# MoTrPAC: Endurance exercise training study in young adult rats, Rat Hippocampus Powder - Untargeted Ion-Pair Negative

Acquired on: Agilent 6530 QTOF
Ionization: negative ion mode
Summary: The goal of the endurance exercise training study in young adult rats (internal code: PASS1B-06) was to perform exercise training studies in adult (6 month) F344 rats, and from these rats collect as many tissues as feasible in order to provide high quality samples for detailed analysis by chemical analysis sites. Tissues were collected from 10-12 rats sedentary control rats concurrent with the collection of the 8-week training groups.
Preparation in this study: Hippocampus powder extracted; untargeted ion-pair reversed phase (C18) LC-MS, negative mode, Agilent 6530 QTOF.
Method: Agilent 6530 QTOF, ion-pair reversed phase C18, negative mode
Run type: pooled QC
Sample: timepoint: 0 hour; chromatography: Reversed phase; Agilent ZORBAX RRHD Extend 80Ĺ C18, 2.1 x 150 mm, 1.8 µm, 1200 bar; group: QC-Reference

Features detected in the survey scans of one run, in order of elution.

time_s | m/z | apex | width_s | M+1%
89 | 993.226 | 7.5e2 | 9 | -
89 | 925.101 | 6.4e2 | 13 | -
89 | 965.054 | 6.3e2 | 13 | -
89 | 1170.096 | 6.1e2 | 7 | -
90 | 627.098 | 1.9e3 | 14 | -
90 | 768.116 | 1.7e3 | 14 | -
90 | 255.133 | 1.3e3 | 7 | -
90 | 198.074 | 1.2e3 | 6 | -
90 | 650.078 | 1.0e3 | 11 | -
90 | 995.137 | 1.0e3 | 12 | -
90 | 413.123 | 7.3e2 | 6 | -
90 | 643.064 | 6.9e2 | 12 | -
90 | 1138.076 | 6.7e2 | 12 | -
90 | 1180.091 | 6.1e2 | 9 | -
91 | 669.141 | 1.4e3 | 9 | 48
91 | 810.162 | 1.3e3 | 11 | 42
91 | 459.042 | 1.1e3 | 11 | -
91 | 947.088 | 9.7e2 | 15 | -
91 | 973.163 | 9.4e2 | 12 | -
91 | 1152.125 | 9.3e2 | 9 | -
91 | 1011.107 | 9.0e2 | 13 | -
91 | 296.135 | 8.5e2 | 10 | -
91 | 442.073 | 8.2e2 | 7 | -
91 | 828.048 | 7.9e2 | 11 | -
91 | 1114.179 | 7.7e2 | 13 | -
91 | 854.122 | 7.7e2 | 10 | -
91 | 848.115 | 6.9e2 | 7 | -
91 | 1134.245 | 5.8e2 | 10 | -
91 | 965.998 | 5.8e2 | 8 | -
92 | 649.080 | 1.4e3 | 17 | -
92 | 806.064 | 1.3e3 | 12 | -
92 | 647.162 | 1.2e3 | 10 | -
92 | 194.906 | 1.2e3 | 20 | -
92 | 575.116 | 9.7e2 | 9 | -
92 | 887.153 | 9.0e2 | 13 | -
92 | 845.102 | 7.6e2 | 11 | -
92 | 114.934 | 7.1e2 | 8 | -
92 | 597.096 | 6.9e2 | 9 | -
92 | 1128.050 | 6.8e2 | 9 | -
92 | 601.018 | 6.8e2 | 12 | -
